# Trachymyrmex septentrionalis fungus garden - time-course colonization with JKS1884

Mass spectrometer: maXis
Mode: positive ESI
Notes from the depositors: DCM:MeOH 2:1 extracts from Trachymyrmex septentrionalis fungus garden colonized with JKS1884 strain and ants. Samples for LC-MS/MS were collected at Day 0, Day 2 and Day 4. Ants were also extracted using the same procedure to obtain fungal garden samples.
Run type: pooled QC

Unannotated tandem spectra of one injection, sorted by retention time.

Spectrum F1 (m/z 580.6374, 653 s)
strong (>30%): 300.3269 578.6543 580.6342
medium (5-30%): 268.2992 282.2804 283.3150 296.3331 297.3434 301.3324 323.3288 325.3647 352.3937 563.6369 577.6353

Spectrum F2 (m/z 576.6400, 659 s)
strong (>30%): 239.2363 267.2658 270.3085 295.3011 300.3319 324.3654 326.3893 576.6410
medium (5-30%): 212.1700 284.3322 311.3226 312.3668 362.1913 574.6274

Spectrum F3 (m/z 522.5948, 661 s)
strong (>30%): 522.5948
medium (5-30%): 270.3121 296.3362 328.3593
weak (<5%): 113.1379 213.2529 268.2946 284.3266 310.3344 329.3681 356.3874 436.5013 506.5644 520.5904

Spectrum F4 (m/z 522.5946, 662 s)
strong (>30%): 522.5953
medium (5-30%): 268.2987 270.3076 282.3115 296.3301 328.3545 520.5856
weak (<5%): 240.2585 284.3338 297.3387 310.3427 338.3730 356.3916 506.5588

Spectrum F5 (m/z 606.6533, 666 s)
strong (>30%): 606.6564
medium (5-30%): 267.2673 296.3310 352.3926 590.6636
weak (<5%): 282.3163 298.2791 300.3257 323.3422 328.3503 352.3610 353.3546 370.3670 604.6467

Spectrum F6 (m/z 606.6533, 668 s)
strong (>30%): 606.6529
medium (5-30%): 267.2652 284.2921 284.3309 296.3346 323.3289 352.3947 356.3923 590.6660
weak (<5%): 282.3203 297.3310 328.3514 604.6324 604.6829

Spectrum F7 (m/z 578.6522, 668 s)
strong (>30%): 578.6539
medium (5-30%): 239.2343 267.2673 268.2946 270.3094 296.3320 300.3257 324.3663 326.3770 562.6236 576.6393
weak (<5%): 295.2962 323.3285 324.3264

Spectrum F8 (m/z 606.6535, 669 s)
strong (>30%): 606.6578
medium (5-30%): 267.2674 296.3300 300.3250 323.3318 328.3513 352.3955
weak (<5%): 123.1223 284.3377 298.3430 340.3940 353.3990 590.6665 604.6702

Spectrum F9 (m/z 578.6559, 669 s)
strong (>30%): 578.6522
medium (5-30%): 268.3003 270.3168 282.3194 284.3310 296.3312 300.3220 324.3304 324.3552 352.3936 562.6293 576.6450
weak (<5%): 326.3776 353.3935

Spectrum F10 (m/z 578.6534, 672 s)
strong (>30%): 578.6535
medium (5-30%): 267.2655 268.3033 270.3146 282.3085 295.3000 300.3244 301.3239 323.3337 324.3606 352.3900 562.6310 576.6521
weak (<5%): 338.3755

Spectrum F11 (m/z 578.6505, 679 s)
strong (>30%): 578.6520
medium (5-30%): 97.1086 268.2996 270.3110 282.3160 295.3144 296.3323 300.3255 324.3610 325.3792 326.3708 340.4036 562.6286 576.6293

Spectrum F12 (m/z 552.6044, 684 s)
strong (>30%): 296.3297 356.3916 550.6236 552.6024
medium (5-30%): 259.1080 267.2656 268.2721 268.2912 284.3299 297.3285 338.3812 357.4053 534.5993 535.5931

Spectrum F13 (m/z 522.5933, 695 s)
strong (>30%): 522.5946
medium (5-30%): 270.3227
weak (<5%): 161.1054 198.2193 242.2861 243.0464 268.2981 270.2864 284.3466 296.3210 328.3548 356.3861 456.3656 520.5788

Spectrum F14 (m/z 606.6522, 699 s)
strong (>30%): 606.6566
medium (5-30%): 267.2721 282.3120 284.2896 296.3272 300.3266 323.3312 328.3611 352.3904
weak (<5%): 285.2932 312.3609 354.3667 590.6642 604.6661

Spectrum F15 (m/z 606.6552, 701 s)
strong (>30%): 606.6555
medium (5-30%): 267.2659 296.3252 323.3304 328.3589 352.3916 604.6780
weak (<5%): 268.2685 282.3188 284.2958 285.2987 356.3882 590.6625 604.6313

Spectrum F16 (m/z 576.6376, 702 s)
strong (>30%): 239.2303 267.2728 282.3187 295.3025 300.3246 324.3461 326.3728 576.6365
medium (5-30%): 125.0584 240.2352 296.3302 340.3879 426.4895 562.6237

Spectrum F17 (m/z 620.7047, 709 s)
strong (>30%): 620.7048
medium (5-30%): 300.3254 540.0012
weak (<5%): 282.3134 284.3316 301.3362 356.3876 368.4249 393.9665 413.9716 477.9950 520.0057 558.0237 618.6907

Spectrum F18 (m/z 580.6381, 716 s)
strong (>30%): 300.3264 578.6548 580.6354
medium (5-30%): 270.3172 284.3342 295.2930 296.3327 301.3277 323.3357 324.3645 340.3885 352.3932
weak (<5%): 354.3775 562.6318

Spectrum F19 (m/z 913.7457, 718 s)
strong (>30%): 783.6133 784.6108 913.7441
medium (5-30%): 449.2785 489.3817 502.3614 599.3975 744.6334 755.6168 785.6036 825.6655 826.6694 895.7349 896.7494

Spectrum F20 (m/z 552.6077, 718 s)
strong (>30%): 296.3293 550.6246 552.6031
medium (5-30%): 267.2714 272.2911 283.3189 284.3325 296.2843 297.3356 298.3388 300.3354 356.3848 534.6027
weak (<5%): 340.3957

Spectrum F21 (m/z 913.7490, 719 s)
strong (>30%): 783.6123 784.6133 913.7463
medium (5-30%): 335.2161 501.3524 527.3707 673.5376 782.5965 783.5262 785.6204 825.6630 826.6665 895.7357 896.7269

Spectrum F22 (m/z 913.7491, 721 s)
strong (>30%): 783.6126 784.6148 913.7490
medium (5-30%): 207.0979 337.2353 501.3562 527.3676 528.3848 577.5217 785.6127 825.6540 826.6567 895.7389 896.7385

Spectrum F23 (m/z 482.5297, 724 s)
strong (>30%): 328.3539
medium (5-30%): 310.3491 311.3511 329.3603 330.3602 338.3773 356.3903 357.3882 358.3919 480.5442 482.5288
weak (<5%): 97.1093 104.0155 207.0313

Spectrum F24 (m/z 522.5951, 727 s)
strong (>30%): 522.5948
medium (5-30%): 270.3188
weak (<5%): 123.1236 239.0956 240.2715 268.2991 269.1817 285.3297 296.3306 297.3328 338.3693 506.5685 519.4056 520.5822

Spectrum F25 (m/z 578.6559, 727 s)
strong (>30%): 578.6562
medium (5-30%): 267.2638 268.2986 270.3191 282.3296 295.2966 296.2947 296.3316 300.3275 324.3630 326.3764 340.3816 352.3854 576.6413

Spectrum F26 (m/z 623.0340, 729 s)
strong (>30%): 477.9897 540.0071 620.7074 623.0343
medium (5-30%): 289.9486 331.9498 351.9597 393.9722 413.9759 415.9783 455.9902 475.9933 541.0129 558.0139

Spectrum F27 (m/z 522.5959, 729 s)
strong (>30%): 522.5953
medium (5-30%): 296.3287
weak (<5%): 226.2494 268.3020 270.3075 273.0898 282.3109 297.3355 399.7946 439.8555 459.7997 495.8355 519.5827 520.5987

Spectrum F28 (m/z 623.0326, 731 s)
strong (>30%): 475.9945 540.0062 620.7048 623.0331
medium (5-30%): 331.9517 393.9712 395.9658 413.9732 415.9691 455.9865 457.9767 477.9870 541.0106 558.0166

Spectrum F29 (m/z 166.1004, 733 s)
strong (>30%): 124.0906
medium (5-30%): 123.0788 125.0776 125.0959 148.0863
weak (<5%): 97.0819 107.0716 166.1010

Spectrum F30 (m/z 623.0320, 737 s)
strong (>30%): 540.0057 623.0335
medium (5-30%): 226.9496 351.9585 393.9721 413.9738 415.9744 455.9868 457.9795 475.9894 477.9872 541.0077 558.0164 620.7075

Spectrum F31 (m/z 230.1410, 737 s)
strong (>30%): 124.0911 148.0908 230.1393
medium (5-30%): 107.0646 125.0934 149.0861 172.0902 189.1148 190.1137
weak (<5%): 122.0696 131.0695 146.0860 188.1044 213.1112

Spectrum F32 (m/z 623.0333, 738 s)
strong (>30%): 477.9893 540.0054 558.0147 623.0321
medium (5-30%): 216.9233 226.9523 331.9543 351.9627 393.9688 413.9744 415.9752 455.9872 475.9913 541.0089

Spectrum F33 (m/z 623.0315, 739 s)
strong (>30%): 477.9864 540.0062 623.0306
medium (5-30%): 289.9416 331.9551 351.9604 393.9708 395.9661 413.9810 415.9711 455.9883 475.9950 541.0100 558.0165

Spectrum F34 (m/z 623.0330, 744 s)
strong (>30%): 477.9898 540.0046 558.0162 623.0330
medium (5-30%): 289.9431 331.9537 351.9595 393.9697 413.9774 415.9723 455.9879 457.9854 475.9918 541.0102

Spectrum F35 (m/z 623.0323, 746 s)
strong (>30%): 477.9878 540.0053 558.0163 623.0300
medium (5-30%): 289.9427 331.9510 351.9574 393.9688 413.9757 415.9731 455.9832 457.9837 475.9936 541.0068

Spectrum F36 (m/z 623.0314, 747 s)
strong (>30%): 477.9876 540.0049 558.0164 623.0322
medium (5-30%): 287.9472 289.9436 331.9547 351.9584 393.9708 413.9761 415.9726 455.9857 475.9950 541.0081

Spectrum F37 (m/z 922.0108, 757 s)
strong (>30%): 922.0107
medium (5-30%): 247.9155 248.9138 261.1003 266.9170 301.1409 604.8732 622.0336 637.8141 698.7749 705.9855 739.9648 830.5480 834.9476

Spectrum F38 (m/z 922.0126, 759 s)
strong (>30%): 922.0123
medium (5-30%): 136.0656 210.9271 284.9305 335.1678 364.1522 425.3546 490.2036 622.0372 698.5701 705.9697 713.9263 724.0255 798.1311

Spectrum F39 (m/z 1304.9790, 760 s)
strong (>30%): 701.9632 703.9561
medium (5-30%): 622.0346 683.9274 683.9674 702.9711 704.9652 705.9982 711.9499 713.9452 1033.9586 1304.9741
weak (<5%): 325.8356 1130.5366

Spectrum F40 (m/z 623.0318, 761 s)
strong (>30%): 477.9890 540.0057 558.0166 623.0316
medium (5-30%): 289.9439 331.9543 351.9604 393.9698 413.9758 415.9709 455.9868 457.9837 475.9928 541.0092

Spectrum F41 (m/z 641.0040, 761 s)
strong (>30%): 602.0244
medium (5-30%): 129.1065 238.9201 318.7871 380.8854 468.1251 531.1413 553.3135 566.8757 572.7336 601.9510 603.0248 622.0273 641.0104

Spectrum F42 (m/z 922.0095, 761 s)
strong (>30%): 922.0149
medium (5-30%): 238.9260 458.8304 565.9688 622.0256 623.0255 705.9828 774.5305 784.6778 816.8677
weak (<5%): 229.8661 230.8876 607.1135 884.6312

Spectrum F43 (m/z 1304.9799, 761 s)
strong (>30%): 701.9620 703.9641
medium (5-30%): 284.9221 323.9167 622.0234 683.9348 685.9389 702.9680 704.9572 705.9908 711.9545 1091.9084 1179.2587 1304.9823

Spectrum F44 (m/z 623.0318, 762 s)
strong (>30%): 477.9893 540.0053 558.0169 623.0315
medium (5-30%): 289.9421 331.9540 351.9579 393.9702 413.9769 415.9725 455.9865 457.9814 475.9920 541.0075

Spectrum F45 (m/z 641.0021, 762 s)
strong (>30%): 602.0278 622.0229
medium (5-30%): 250.9480 419.0669 489.9297 496.7332 499.8753 517.9979 540.4882 582.0309 593.0063 601.9549 603.0546 631.4829

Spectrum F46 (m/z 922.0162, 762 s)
strong (>30%): 922.0107
medium (5-30%): 144.9922 212.8973 248.8959 250.9347 497.7586 524.6880 622.0282 671.8806 706.0270 713.9337 781.6881
weak (<5%): 846.1359 863.9052

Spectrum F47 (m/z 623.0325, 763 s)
strong (>30%): 477.9881 540.0056 558.0149 623.0317
medium (5-30%): 289.9427 331.9517 351.9586 393.9698 413.9747 415.9726 455.9874 457.9820 475.9935 541.0074

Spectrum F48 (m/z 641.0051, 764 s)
strong (>30%): 602.0217
medium (5-30%): 168.9537 178.9714 198.9576 367.8799 368.7891 448.7719 484.7679 512.7661 567.7123 603.0587 622.0203 622.0623 623.0267

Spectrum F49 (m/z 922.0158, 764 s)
strong (>30%): 622.0312 922.0181
medium (5-30%): 298.9035 336.1427 494.9567 496.2228 623.0295 695.8017 705.9764 706.0294 711.9464 717.7223 776.9189 790.0013

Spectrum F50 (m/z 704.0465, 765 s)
strong (>30%): 644.0096
medium (5-30%): 250.9381 340.9994 470.2236 539.9910 579.3494 582.0365 602.0297 622.0228 643.9486 645.0035 645.0398
weak (<5%): 207.0628 570.7352

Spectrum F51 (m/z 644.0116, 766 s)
strong (>30%): 602.0293 644.0128
medium (5-30%): 214.9107 248.9829 332.9336 359.8528 471.7416 476.7743 540.0049 541.0111 582.0048 603.0273 637.9780 639.9550

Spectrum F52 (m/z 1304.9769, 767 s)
strong (>30%): 622.0282 701.9681
medium (5-30%): 230.9016 434.8969 623.0308 683.9557 702.9501 703.9788 711.9537 724.9886 905.5460 1099.5012 1172.4907 1304.9789

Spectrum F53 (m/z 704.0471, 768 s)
strong (>30%): 644.0090
medium (5-30%): 98.9912 138.9968 260.0559 346.8861 417.7002 602.0206 622.0353 622.9942 645.0204
weak (<5%): 481.8826 581.9559 603.0261 624.0261

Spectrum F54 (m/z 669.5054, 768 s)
strong (>30%): 622.0291 623.0369
medium (5-30%): 540.0106 582.0170 602.0234 603.0219
weak (<5%): 167.9977 232.9318 324.9204 361.0110 393.9869 478.0042 519.9924 636.3046

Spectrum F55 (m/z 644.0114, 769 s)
strong (>30%): 602.0204 644.0064
medium (5-30%): 195.9280 263.0625 292.8772 331.9599 332.9498 400.7741 518.0000 518.0280 538.0156 582.0218 622.0191 639.9706

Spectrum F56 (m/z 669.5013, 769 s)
strong (>30%): 622.0298
medium (5-30%): 475.9918 477.9888 540.0085 541.0010 582.0255 602.0278 623.0311 623.0767
weak (<5%): 224.0033 290.9276 373.9723 393.9716 476.2910

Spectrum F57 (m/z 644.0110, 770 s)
strong (>30%): 602.0278 644.0151
medium (5-30%): 250.9381 284.9108 375.7533 393.9713 446.7715 542.0021 561.9995 582.0064 603.0004 603.0421 622.0233 637.9773

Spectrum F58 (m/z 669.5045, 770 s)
strong (>30%): 602.0214 622.0290
medium (5-30%): 540.0079 582.0211 603.0328 623.0269
weak (<5%): 199.0300 250.9491 266.9118 340.2182 414.9465 558.0245 624.0391 624.0709

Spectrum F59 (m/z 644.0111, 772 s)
strong (>30%): 602.0253 644.0139
medium (5-30%): 248.9089 454.7125 490.7498 540.0220 540.7216 542.0004 562.0150 576.9828 582.0071 603.0308 604.0363 622.0273

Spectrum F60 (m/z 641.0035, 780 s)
strong (>30%): 602.0264
medium (5-30%): 540.0010 562.0131 603.0181 622.0374
weak (<5%): 338.2081 630.9914
